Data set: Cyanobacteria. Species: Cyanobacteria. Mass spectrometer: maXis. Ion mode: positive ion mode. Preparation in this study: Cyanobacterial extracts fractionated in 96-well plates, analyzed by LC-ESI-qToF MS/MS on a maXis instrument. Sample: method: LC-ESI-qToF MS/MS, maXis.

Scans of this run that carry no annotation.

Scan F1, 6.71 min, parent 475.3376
133.0862 [119] 166.0910 [136] 177.1092 [91] 183.2093 [122] 254.1440 [128] 373.2147 [302] 373.7170 [110] 409.2596 [112] 409.7668 [167] 464.3127 [224] 464.8225 [120] 472.2550 [82] 472.8222 [87] 473.3416 [1000]

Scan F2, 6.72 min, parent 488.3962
133.0860 [174] 232.1315 [171] 321.2181 [174] 332.3750 [174] 365.1490 [160] 386.1160 [171] 423.3069 [202] 453.2939 [1000] 453.7875 [554] 454.7946 [185] 456.2280 [202] 461.2881 [167] 463.2694 [167] 485.3214 [355]

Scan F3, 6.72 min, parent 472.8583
133.0906 [606] 139.0781 [555] 177.1071 [566] 179.1261 [535] 254.1457 [626] 257.1967 [586] 345.2294 [535] 373.2163 [818] 377.3705 [545] 397.6877 [575] 464.3110 [818] 465.3236 [545] 471.2811 [1000] 471.3234 [586]

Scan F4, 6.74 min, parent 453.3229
177.1090 [368] 188.1049 [561] 254.1416 [368] 276.1565 [327] 351.1982 [976] 351.6999 [468] 362.2416 [386] 385.1841 [357] 393.7246 [368] 442.2989 [357] 450.2762 [631] 450.3182 [397] 450.8127 [1000] 451.2188 [368]

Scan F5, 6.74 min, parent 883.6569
158.9659 [630] 226.9559 [1000] 304.9877 [615] 336.9189 [661] 385.9088 [723] 403.7356 [630] 486.8930 [846] 797.0671 [584] 797.5279 [692] 817.6403 [800] 858.1151 [600] 873.6702 [723] 879.6520 [615] 882.1385 [600]

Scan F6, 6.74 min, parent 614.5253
133.0851 [375] 177.1199 [317] 217.0910 [232] 256.2464 [259] 372.2266 [214] 416.2573 [183] 422.8444 [201] 454.3001 [201] 507.5734 [201] 534.0287 [183] 553.4272 [237] 568.2505 [183] 597.4547 [1000] 600.4440 [246]

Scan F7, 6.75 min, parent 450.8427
134.0982 [338] 232.1271 [408] 277.0922 [325] 318.1968 [331] 323.2153 [382] 340.7086 [471] 351.1995 [1000] 351.7081 [599] 352.1944 [319] 437.2318 [369] 442.2975 [535] 443.3099 [401] 446.0991 [344] 449.3166 [395]

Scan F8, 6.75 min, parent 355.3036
116.9664 [533] 194.0790 [627] 211.1210 [493] 220.9378 [1000] 221.1301 [613] 223.0967 [480] 250.9030 [640] 288.9199 [733] 309.2079 [507] 353.1325 [520]

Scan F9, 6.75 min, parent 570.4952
133.0814 [322] 183.2354 [428] 221.1390 [457] 293.8300 [400] 296.9325 [371] 330.2340 [436] 371.2281 [329] 393.1996 [343] 414.8486 [336] 509.8943 [350] 541.3390 [407] 553.4255 [1000] 554.4293 [443] 568.3882 [386]

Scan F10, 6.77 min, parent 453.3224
102.0678 [625] 120.0844 [761] 154.0435 [591] 155.0951 [568] 166.0911 [602] 293.8367 [704] 351.1933 [1000] 362.2074 [670] 369.2450 [648] 406.7685 [795] 416.2766 [636] 429.2611 [659] 442.3148 [886] 451.1915 [625]

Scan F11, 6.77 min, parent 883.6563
153.0397 [857] 226.9411 [817] 256.1030 [857] 294.9363 [817] 356.9313 [817] 368.2055 [796] 409.0799 [939] 418.8796 [817] 486.2518 [775] 602.9776 [837] 686.0793 [837] 798.3484 [1000] 814.7626 [796] 879.6867 [878]

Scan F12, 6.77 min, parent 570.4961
114.0572 [293] 133.9852 [314] 265.1573 [429] 284.2710 [357] 354.2141 [307] 362.9236 [286] 371.2671 [393] 372.2495 [379] 389.0860 [307] 401.1841 [307] 437.1859 [286] 553.4356 [1000] 554.4392 [850] 555.7940 [343]

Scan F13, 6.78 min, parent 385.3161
102.0900 [449] 113.1323 [551] 124.0756 [510] 133.0928 [612] 144.0771 [490] 155.0974 [867] 177.1123 [970] 199.1187 [1000] 205.0916 [480] 227.1040 [561] 241.9272 [531] 277.0841 [541] 285.1576 [500] 296.2983 [480]

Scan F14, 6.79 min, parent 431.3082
155.0752 [246] 166.0903 [242] 226.9496 [237] 296.1748 [242] 329.1862 [1000] 329.6951 [242] 331.0154 [246] 340.2159 [314] 350.9029 [372] 394.2615 [266] 428.2740 [372] 428.7722 [430] 429.1908 [270] 429.3188 [261]

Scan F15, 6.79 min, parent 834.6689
132.9872 [465] 133.0882 [434] 184.2145 [485] 226.9549 [1000] 301.0966 [465] 392.1580 [485] 427.2221 [424] 467.3476 [475] 505.7317 [536] 544.9797 [455] 575.7375 [455] 692.3071 [515] 711.6755 [485] 754.8569 [455]

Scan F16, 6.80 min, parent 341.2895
106.0736 [785] 132.1507 [893] 135.0447 [750] 196.0858 [1000] 207.1017 [660] 233.0726 [768] 242.8908 [625] 249.1121 [750] 256.9380 [732] 260.0130 [750] 292.8582 [643] 339.1809 [464]

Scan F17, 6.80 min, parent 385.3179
113.1329 [662] 133.0816 [1000] 144.0914 [612] 155.1033 [737] 161.0226 [650] 177.1069 [600] 192.0710 [625] 221.1477 [612] 240.1225 [800] 277.0921 [675] 315.3556 [600] 323.9167 [562] 355.1923 [662] 382.8258 [562]

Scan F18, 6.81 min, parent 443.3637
188.1003 [73] 210.1138 [131] 285.2346 [76] 409.2630 [1000] 409.7694 [418] 410.2673 [136] 410.7604 [74] 411.3085 [75] 417.2485 [302] 417.7442 [265] 419.2376 [85] 441.2595 [142] 441.3003 [75] 441.7791 [84]

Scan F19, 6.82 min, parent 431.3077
133.0812 [734] 168.1047 [620] 209.1156 [519] 221.1366 [544] 226.9530 [873] 229.0635 [557] 265.1635 [684] 294.9496 [798] 318.2034 [696] 329.1963 [557] 420.8040 [646] 428.2661 [1000] 428.7701 [684] 429.3191 [899]

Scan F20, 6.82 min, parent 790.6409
117.0997 [836] 133.0843 [983] 136.1013 [721] 177.1096 [770] 183.2019 [737] 219.1159 [770] 391.2439 [852] 432.2141 [705] 446.3465 [754] 547.7428 [737] 667.2183 [721] 703.3740 [721] 721.5316 [869] 781.0652 [1000]

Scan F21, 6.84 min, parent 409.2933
154.0086 [693] 154.0556 [758] 248.1703 [758] 262.1320 [839] 268.2902 [693] 292.9123 [725] 307.1458 [742] 307.1912 [725] 307.6728 [951] 308.1757 [806] 387.2541 [839] 393.2059 [1000] 406.7623 [790] 407.7477 [774]

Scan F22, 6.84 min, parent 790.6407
127.1469 [842] 133.0931 [859] 174.0160 [666] 221.1326 [666] 227.9561 [807] 239.2379 [737] 447.9034 [772] 563.4581 [684] 564.4695 [1000] 609.1305 [702] 654.2490 [737] 659.2271 [929] 716.1097 [772] 748.3518 [684]

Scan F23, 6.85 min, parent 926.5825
178.9816 [358] 226.9476 [343] 419.2170 [321] 583.8696 [321] 651.3657 [314] 772.8430 [328] 795.5377 [328] 799.3652 [365] 843.3451 [314] 886.4216 [314] 922.0119 [1000] 922.9978 [949] 924.0156 [416] 924.9755 [314]

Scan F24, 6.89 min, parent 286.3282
111.1105 [400] 123.1173 [558] 162.9730 [421] 175.1469 [421] 220.9285 [1000] 229.0996 [537] 239.8911 [379] 242.1157 [400] 244.9955 [358] 255.2911 [579] 256.2683 [463] 266.2437 [379] 268.2903 [505] 278.7806 [537]

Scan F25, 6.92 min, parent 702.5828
133.0929 [682] 269.9558 [788] 348.2868 [697] 371.2324 [682] 406.8044 [682] 504.3094 [773] 520.9324 [985] 534.8749 [667] 554.8979 [712] 589.8732 [848] 608.5322 [667] 680.8601 [712] 685.4960 [1000] 700.5206 [758]

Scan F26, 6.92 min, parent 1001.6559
158.9658 [672] 312.2459 [672] 332.2151 [639] 510.9011 [607] 522.7920 [656] 527.3663 [705] 555.8829 [803] 556.8312 [607] 566.7850 [705] 646.7169 [623] 673.2318 [1000] 752.6221 [607] 778.4425 [705] 997.6511 [672]

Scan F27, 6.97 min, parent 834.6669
90.9716 [824] 109.1020 [902] 133.0824 [961] 311.9327 [843] 404.7553 [843] 482.8382 [804] 582.4615 [863] 636.2413 [902] 655.7824 [843] 691.2805 [980] 724.8177 [961] 725.1553 [1000] 736.8107 [961] 765.5349 [882]

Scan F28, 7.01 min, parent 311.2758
65.8841 [390] 72.0682 [356] 107.9658 [432] 139.1507 [407] 229.0725 [415] 243.1171 [500] 266.9750 [398] 274.1807 [432] 279.1729 [415] 289.1437 [407] 306.0588 [415] 309.1095 [373] 309.2021 [1000] 309.2371 [839]

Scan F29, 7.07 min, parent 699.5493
247.9444 [863] 262.9025 [824] 288.9132 [863] 296.8974 [902] 321.2065 [863] 332.8895 [784] 404.7949 [882] 462.7970 [824] 498.8969 [843] 503.3122 [824] 614.7527 [1000] 632.4410 [863] 685.4915 [902] 687.5538 [922]

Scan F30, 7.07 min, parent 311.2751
136.9733 [688] 165.0783 [650] 188.0400 [546] 201.0608 [558] 225.1192 [506] 230.8862 [467] 243.2937 [454] 253.0949 [467] 309.1236 [1000] 309.2026 [572] 309.2283 [519]

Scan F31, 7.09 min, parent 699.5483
155.0922 [486] 226.9523 [748] 329.2940 [467] 348.9139 [448] 401.0872 [458] 430.9311 [1000] 491.6989 [439] 492.8760 [729] 542.8246 [448] 547.3226 [430] 582.0860 [495] 643.4396 [477] 665.1160 [486] 695.8080 [430]

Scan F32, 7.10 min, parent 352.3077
98.0588 [942] 116.0637 [904] 133.0809 [788] 136.9709 [788] 151.0905 [769] 175.9113 [961] 199.0058 [711] 254.8774 [846] 312.1572 [711] 333.3018 [519] 334.2707 [788] 350.2685 [1000]

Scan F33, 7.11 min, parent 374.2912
132.1436 [291] 133.0902 [336] 151.0956 [291] 194.1145 [298] 195.1189 [1000] 220.9300 [291] 251.1893 [354] 305.1642 [475] 306.9200 [348] 313.0266 [285] 332.9041 [310] 336.0454 [373] 372.2098 [310] 372.2487 [532]

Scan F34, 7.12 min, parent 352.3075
116.0652 [1000] 123.1150 [465] 125.0905 [535] 149.1277 [547] 151.0934 [558] 156.8846 [488] 156.9045 [535] 174.9650 [640] 249.1808 [523] 259.9837 [535] 274.8630 [442] 297.1993 [453] 319.1837 [453] 330.2187 [488]

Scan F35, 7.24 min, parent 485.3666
210.1127 [236] 220.9286 [210] 224.1083 [223] 347.2284 [563] 350.8873 [323] 352.9712 [223] 365.7269 [214] 413.8757 [240] 467.1323 [214] 469.9369 [214] 474.7910 [210] 482.3076 [336] 482.8078 [214] 483.3200 [1000]

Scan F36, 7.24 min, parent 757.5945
226.9688 [595] 227.9533 [581] 310.2513 [608] 327.8472 [649] 365.0497 [568] 369.9946 [716] 395.8160 [608] 416.2600 [540] 486.8704 [730] 625.7527 [540] 663.4041 [554] 666.9305 [540] 726.5025 [554] 755.4496 [1000]

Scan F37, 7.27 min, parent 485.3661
151.0883 [721] 189.0349 [869] 229.8049 [623] 329.2249 [639] 348.2328 [819] 354.0150 [623] 357.7056 [1000] 365.1520 [672] 418.8822 [803] 427.7607 [705] 444.1581 [656] 452.2567 [656] 483.2836 [803] 483.3243 [950]

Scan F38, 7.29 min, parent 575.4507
135.0469 [620] 220.9285 [634] 235.1276 [1000] 273.0085 [676] 305.2131 [761] 309.2494 [704] 397.3378 [676] 478.2962 [704] 499.1108 [916] 499.7113 [747] 500.3433 [662] 537.3121 [902] 561.2070 [704] 573.9094 [634]

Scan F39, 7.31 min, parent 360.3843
109.1000 [401] 124.9928 [454] 137.0457 [401] 151.0346 [379] 153.0863 [386] 226.9517 [401] 268.3004 [1000] 269.9262 [341] 294.2425 [364] 319.1557 [379] 325.8070 [409] 326.1843 [621] 357.2807 [371] 358.2068 [333]

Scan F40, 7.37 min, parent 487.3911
135.1143 [189] 176.0229 [227] 248.1804 [240] 263.1261 [184] 268.1508 [249] 293.1993 [189] 350.8936 [202] 365.2177 [172] 370.0222 [240] 398.1128 [214] 455.7778 [202] 470.7709 [172] 485.3379 [1000] 485.7960 [240]

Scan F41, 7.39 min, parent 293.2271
105.0687 [359] 107.0868 [351] 125.0976 [428] 149.1306 [385] 158.9642 [573] 160.1313 [1000] 192.1375 [462] 226.9532 [804] 227.1041 [410] 251.1963 [462] 271.9612 [428] 273.2230 [393] 291.1508 [368] 291.2294 [539]

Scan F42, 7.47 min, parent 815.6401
226.9487 [375] 319.2309 [155] 353.2744 [168] 684.7981 [158] 689.7383 [184] 730.2150 [158] 740.2352 [158] 749.7582 [161] 751.5195 [158] 759.3860 [161] 801.4892 [168] 811.4703 [191] 812.4853 [210] 813.5029 [1000]

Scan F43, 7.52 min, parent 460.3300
133.0818 [489] 176.1387 [372] 177.1174 [379] 179.1655 [372] 326.3244 [394] 351.1995 [649] 352.2983 [365] 379.1562 [379] 449.3039 [657] 449.8139 [1000] 450.3132 [387] 452.3711 [401] 457.7889 [379] 458.3200 [978]

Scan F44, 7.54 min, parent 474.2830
438.2732 [1000] 439.2779 [213] 440.2700 [248] 441.2739 [79]

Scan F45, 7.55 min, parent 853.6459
133.9827 [915] 226.9523 [894] 237.2503 [958] 257.2281 [830] 268.9035 [873] 319.2159 [873] 343.1500 [809] 375.0612 [979] 392.1458 [851] 440.2631 [958] 652.4126 [809] 754.3585 [894] 814.5457 [894] 851.5837 [1000]

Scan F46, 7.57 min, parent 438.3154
162.9804 [860] 283.1773 [840] 288.9267 [800] 301.1788 [800] 318.1710 [740] 329.1867 [760] 329.6805 [1000] 349.1706 [880] 353.2175 [780] 421.3342 [880] 427.2788 [860] 427.7895 [940] 435.7805 [960] 436.8019 [1000]

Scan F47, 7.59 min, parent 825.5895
226.9471 [500] 351.2123 [622] 374.3013 [540] 381.3085 [459] 385.1501 [520] 409.1582 [653] 449.2021 [469] 474.2566 [785] 497.3123 [745] 528.8068 [561] 538.8406 [459] 686.2820 [520] 822.4611 [480] 823.5420 [1000]

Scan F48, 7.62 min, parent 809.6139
184.0660 [460] 226.9474 [1000] 355.2786 [530] 361.2836 [480] 498.9336 [490] 555.4044 [680] 586.0462 [500] 608.0954 [520] 654.3823 [450] 705.8577 [490] 766.8690 [500] 805.5930 [600] 806.6177 [500] 807.2525 [460]

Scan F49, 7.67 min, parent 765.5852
70.0483 [653] 226.9538 [875] 347.2437 [1000] 356.9109 [625] 430.8915 [681] 560.8572 [708] 561.7691 [750] 607.5020 [625] 626.0920 [639] 628.8535 [833] 689.7910 [625] 758.3063 [792] 761.5760 [875] 763.3295 [681]

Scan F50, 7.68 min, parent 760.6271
209.1101 [714] 211.0689 [804] 223.1264 [786] 226.9554 [732] 356.1271 [839] 383.1611 [786] 484.2483 [750] 526.8275 [786] 560.8779 [839] 565.8996 [821] 607.8160 [857] 613.3881 [750] 628.8812 [1000] 690.4184 [750]

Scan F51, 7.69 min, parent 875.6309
132.9915 [646] 226.9493 [1000] 243.9398 [549] 328.9467 [549] 334.8897 [537] 483.8747 [549] 691.3843 [598] 742.0325 [537] 770.2883 [658] 787.8314 [671] 789.1839 [573] 794.7794 [671] 861.9415 [610] 873.6404 [854]

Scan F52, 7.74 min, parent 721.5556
226.9519 [1000] 294.9568 [582] 323.2473 [593] 362.9236 [849] 387.9405 [512] 454.1005 [582] 469.2871 [605] 476.3532 [512] 501.2971 [500] 515.2291 [558] 540.8804 [500] 660.9105 [500] 696.1409 [721] 717.5507 [686]

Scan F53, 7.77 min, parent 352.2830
133.9835 [540] 141.0780 [574] 209.9658 [483] 225.0272 [517] 241.1478 [574] 254.8815 [506] 285.9447 [517] 292.9504 [506] 313.1226 [552] 313.3076 [632] 331.2899 [816] 332.0050 [494] 350.1854 [1000] 350.2488 [506]

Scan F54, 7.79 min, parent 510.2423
288.9310 [133] 436.2582 [233] 437.2675 [247] 472.2365 [1000] 473.2391 [426] 474.2336 [398] 475.2335 [300] 476.0786 [96] 476.2258 [96] 502.3036 [112] 507.3047 [227] 508.2093 [722] 508.5468 [118] 508.5840 [147]

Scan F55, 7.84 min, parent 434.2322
153.0599 [365] 226.9479 [505] 299.2113 [307] 325.2722 [271] 344.2381 [828] 380.2159 [1000] 381.2281 [396] 382.2080 [667] 383.2251 [271] 398.2261 [771] 400.2217 [531] 431.2736 [437] 431.7808 [287] 432.4296 [287]

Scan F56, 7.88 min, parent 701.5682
341.2803 [454] 429.1483 [945] 434.4853 [417] 483.3291 [491] 494.2327 [417] 496.2036 [417] 537.2809 [398] 565.0999 [398] 568.2079 [407] 642.6848 [444] 675.2791 [380] 699.3061 [528] 699.3483 [398] 699.4573 [1000]

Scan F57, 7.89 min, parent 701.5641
238.0822 [120] 239.2814 [112] 293.1751 [201] 422.6845 [150] 509.3637 [112] 528.7522 [112] 602.0394 [126] 611.2800 [115] 666.0164 [123] 682.4035 [126] 694.6921 [134] 699.3477 [123] 699.4747 [1000] 699.5950 [115]

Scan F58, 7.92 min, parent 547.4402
167.1486 [63] 177.1068 [63] 256.9920 [88] 293.1784 [1000] 294.1813 [181] 311.1863 [469] 313.1818 [88] 329.1959 [164] 422.2525 [65] 422.7617 [69] 488.1621 [71] 532.3319 [64] 545.3729 [121] 545.3980 [207]

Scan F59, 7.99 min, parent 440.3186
155.0997 [544] 229.0964 [466] 250.0770 [544] 292.2994 [447] 302.2368 [505] 333.1838 [437] 335.0137 [573] 345.3285 [602] 404.3138 [1000] 406.2058 [466] 407.4663 [447] 419.2657 [893] 437.2497 [534] 438.2884 [641]

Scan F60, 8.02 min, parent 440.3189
226.9535 [417] 272.0822 [425] 288.9218 [677] 315.1670 [457] 323.0718 [457] 331.2649 [401] 335.7796 [496] 383.9325 [370] 404.3086 [1000] 417.2880 [449] 420.3714 [370] 436.5157 [401] 438.2242 [614] 438.7782 [386]

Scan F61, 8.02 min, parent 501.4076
47.9567 [874] 176.1309 [544] 226.9515 [367] 241.1104 [544] 288.9205 [443] 301.8948 [494] 313.3053 [468] 352.4256 [456] 389.2742 [519] 400.2116 [519] 404.7515 [468] 423.6915 [582] 484.4055 [519] 499.3377 [1000]

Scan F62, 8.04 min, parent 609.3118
371.1939 [650] 427.2631 [688] 487.2481 [862] 491.2366 [875] 498.8399 [700] 499.1733 [675] 503.2324 [813] 515.2441 [850] 521.2540 [675] 548.2530 [688] 550.2512 [837] 551.2532 [662] 559.2257 [1000] 577.2473 [763]

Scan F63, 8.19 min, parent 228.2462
98.0946 [194] 111.1136 [194] 112.1098 [216] 115.0753 [189] 116.9532 [251] 117.9929 [229] 143.9956 [366] 145.9303 [590] 158.9605 [317] 163.9398 [194] 182.9871 [220] 185.1040 [194] 186.9527 [1000] 209.0146 [286]

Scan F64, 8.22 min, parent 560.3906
122.1011 [436] 198.0775 [427] 236.1201 [445] 309.2711 [473] 356.9152 [436] 393.1943 [436] 417.2424 [491] 423.1786 [455] 424.8886 [727] 459.8002 [445] 471.8795 [436] 557.3403 [646] 558.3299 [600] 558.8558 [1000]

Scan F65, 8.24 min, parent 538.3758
173.0862 [372] 183.8714 [323] 232.1247 [348] 309.2775 [398] 387.2542 [360] 469.7510 [372] 494.7361 [323] 502.3180 [323] 527.8561 [472] 534.8420 [329] 535.3207 [515] 535.8685 [323] 536.2699 [578] 536.3647 [1000]

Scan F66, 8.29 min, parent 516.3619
188.0977 [192] 226.9552 [334] 276.1537 [189] 309.2771 [1000] 310.2780 [177] 375.2852 [202] 377.2155 [170] 386.2291 [158] 454.3039 [170] 463.0976 [161] 505.1320 [170] 505.3258 [309] 514.3059 [237] 514.3369 [297]

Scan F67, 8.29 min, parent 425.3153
203.0898 [354] 230.0889 [441] 235.1613 [425] 288.9213 [1000] 290.8656 [347] 298.9522 [291] 307.1636 [291] 319.3016 [307] 340.7617 [331] 355.2297 [386] 361.2343 [299] 404.3192 [417] 405.3364 [362] 423.3434 [323]

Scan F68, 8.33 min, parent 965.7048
226.9472 [727] 309.2876 [682] 309.3156 [697] 349.2674 [682] 371.1704 [636] 395.0635 [621] 446.8717 [636] 486.1147 [909] 609.1646 [757] 872.8327 [803] 900.8133 [985] 906.4432 [621] 918.1898 [1000] 961.7035 [788]

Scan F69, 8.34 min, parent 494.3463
220.9322 [369] 226.9548 [393] 247.2522 [514] 288.9174 [597] 309.2761 [1000] 356.9177 [669] 405.3555 [311] 422.1656 [432] 423.1489 [442] 424.8905 [335] 458.1328 [805] 459.1435 [568] 460.1289 [689] 460.2655 [320]

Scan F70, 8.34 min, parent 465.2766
194.9360 [632] 207.1283 [772] 214.1153 [789] 216.9349 [632] 264.9297 [684] 280.8977 [666] 335.8482 [666] 421.8286 [666] 431.2993 [772] 434.2515 [649] 443.2395 [877] 462.3260 [1000] 463.2678 [842] 463.7683 [807]

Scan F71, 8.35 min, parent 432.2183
88.1238 [60] 164.0468 [69] 169.0560 [118] 182.0607 [221] 226.9473 [77] 227.9619 [69] 238.1245 [79] 278.1624 [82] 302.1920 [81] 360.2324 [352] 367.3647 [70] 396.2097 [1000] 397.2131 [372] 398.2074 [244]

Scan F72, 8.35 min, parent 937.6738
141.0279 [461] 158.9629 [487] 164.1054 [654] 185.1643 [744] 226.9480 [1000] 418.1966 [807] 469.8454 [487] 486.8738 [461] 534.8690 [461] 547.3693 [474] 785.7599 [474] 842.7142 [500] 897.0891 [680] 924.1574 [564]

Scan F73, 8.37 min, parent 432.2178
169.0897 [55] 360.3122 [119] 396.2968 [1000] 397.2997 [232] 398.2954 [235]

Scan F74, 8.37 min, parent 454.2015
109.0902 [77] 211.1806 [84] 282.9608 [84] 292.9518 [77] 325.1481 [79] 382.2992 [141] 396.2815 [81] 414.0985 [98] 418.2840 [1000] 418.4265 [81] 419.2860 [186] 420.2779 [372] 452.3713 [83] 452.4010 [79]

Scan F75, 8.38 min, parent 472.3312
111.0553 [535] 200.9943 [663] 221.1827 [500] 263.8188 [523] 309.3439 [1000] 330.1961 [547] 335.3632 [547] 343.1945 [523] 369.2285 [547] 433.4005 [512] 462.4221 [477] 469.4513 [535] 469.8956 [535] 470.4135 [477]

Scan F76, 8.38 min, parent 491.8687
185.1955 [469] 185.9575 [469] 220.9791 [425] 232.1812 [442] 269.0367 [522] 276.2111 [540] 288.9887 [788] 309.3443 [646] 365.2158 [442] 402.9344 [434] 422.2448 [1000] 424.9875 [646] 458.2283 [628] 489.4197 [699]

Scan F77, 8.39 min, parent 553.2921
159.0317 [721] 351.0502 [656] 353.0448 [574] 355.3640 [705] 405.3386 [803] 419.3585 [606] 445.3493 [606] 448.5056 [606] 460.0121 [606] 487.0959 [672] 495.1934 [574] 512.1927 [705] 550.5076 [721] 551.5897 [1000]

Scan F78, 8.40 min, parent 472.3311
133.1455 [671] 135.0565 [620] 175.0038 [683] 203.0212 [633] 277.2311 [658] 289.2142 [759] 337.0673 [658] 363.3263 [557] 370.7978 [557] 417.4922 [658] 461.5077 [1000] 470.0023 [608] 470.3371 [633] 470.5107 [683]

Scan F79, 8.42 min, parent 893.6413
169.1828 [328] 177.1964 [365] 227.0463 [686] 295.0595 [350] 365.4237 [671] 402.1344 [365] 552.7142 [365] 553.4925 [1000] 590.8863 [438] 642.0623 [343] 761.1287 [336] 830.5937 [394] 890.0057 [423] 891.9987 [387]

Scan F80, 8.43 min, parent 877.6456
217.0199 [376] 227.0455 [667] 271.0902 [675] 331.0382 [368] 361.4010 [368] 438.1566 [393] 538.1577 [376] 554.4958 [376] 555.9106 [359] 801.7209 [351] 861.3555 [453] 874.0195 [470] 875.8058 [385] 876.0282 [1000]

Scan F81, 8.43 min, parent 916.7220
133.1431 [979] 287.3550 [939] 296.7203 [796] 311.0411 [898] 505.0137 [775] 514.1496 [857] 517.0245 [959] 584.1984 [1000] 790.3424 [878] 790.3977 [939] 854.0677 [878] 891.3864 [837] 898.8969 [837] 903.0079 [878]

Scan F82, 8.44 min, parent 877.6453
185.1929 [1000] 310.3532 [942] 369.1521 [581] 553.3766 [709] 555.3736 [767] 593.5396 [581] 725.9500 [593] 739.0192 [570] 789.3607 [628] 800.5064 [593] 873.8121 [791] 874.8473 [837] 875.8318 [721] 877.6368 [698]

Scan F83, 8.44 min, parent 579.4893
76.9964 [283] 105.0913 [466] 122.1182 [277] 144.1128 [267] 150.1230 [1000] 151.1332 [267] 164.1372 [272] 214.9666 [272] 270.2255 [325] 288.9862 [293] 372.4455 [408] 396.4440 [277] 396.4757 [272] 414.4565 [319]

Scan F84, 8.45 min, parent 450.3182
134.0163 [1000] 150.1535 [712] 177.1503 [644] 185.1929 [661] 195.1341 [746] 217.2372 [712] 221.2041 [848] 285.3297 [797] 310.3419 [695] 388.2394 [848] 401.2541 [966] 403.9300 [763] 447.3829 [949] 447.4148 [746]

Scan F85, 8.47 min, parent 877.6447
231.2831 [467] 260.8868 [476] 309.2798 [724] 310.2723 [772] 402.2651 [467] 553.2750 [514] 713.7806 [485] 796.1736 [543] 801.3993 [476] 812.1913 [485] 825.0552 [514] 873.9052 [590] 874.6375 [1000] 875.6485 [609]

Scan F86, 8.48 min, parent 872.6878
133.0859 [266] 158.9609 [229] 200.9456 [234] 226.9503 [260] 233.1058 [302] 309.2775 [1000] 310.2811 [323] 362.9312 [297] 424.8930 [260] 443.1570 [411] 495.2861 [240] 697.4333 [229] 704.4996 [281] 787.2191 [312]

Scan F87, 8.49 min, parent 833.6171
181.0837 [454] 226.9465 [1000] 269.9658 [420] 288.9183 [664] 305.8781 [454] 365.0653 [412] 424.9024 [815] 492.9016 [479] 524.7829 [412] 566.8837 [689] 829.5894 [563] 829.6308 [454] 830.3922 [420] 830.6128 [756]

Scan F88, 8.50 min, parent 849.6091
226.9483 [716] 243.9498 [783] 309.2726 [900] 328.2657 [650] 353.3120 [917] 380.1400 [750] 428.9190 [733] 465.8948 [950] 469.8296 [1000] 637.1815 [683] 733.3152 [767] 783.6716 [716] 824.7810 [866] 847.5378 [850]

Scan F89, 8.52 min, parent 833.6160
226.9511 [589] 310.2893 [726] 480.1882 [371] 492.8861 [403] 565.2372 [363] 696.8311 [516] 731.2796 [371] 738.7584 [428] 762.7470 [363] 829.5990 [710] 829.6326 [920] 830.6000 [1000] 831.2472 [403] 832.0748 [363]

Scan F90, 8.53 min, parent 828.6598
133.0873 [520] 185.1525 [642] 186.1539 [211] 266.1760 [221] 288.9107 [206] 309.2782 [1000] 310.2766 [392] 317.2298 [201] 418.8920 [221] 420.1353 [274] 431.1479 [255] 481.2879 [216] 554.8715 [270] 825.4616 [221]

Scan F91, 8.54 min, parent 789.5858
129.9817 [647] 243.9386 [706] 244.9208 [706] 310.2764 [676] 333.1194 [662] 337.1053 [779] 372.8913 [764] 424.8851 [676] 515.8960 [1000] 590.2800 [632] 606.8648 [632] 651.8768 [662] 731.8289 [808] 781.8157 [735]
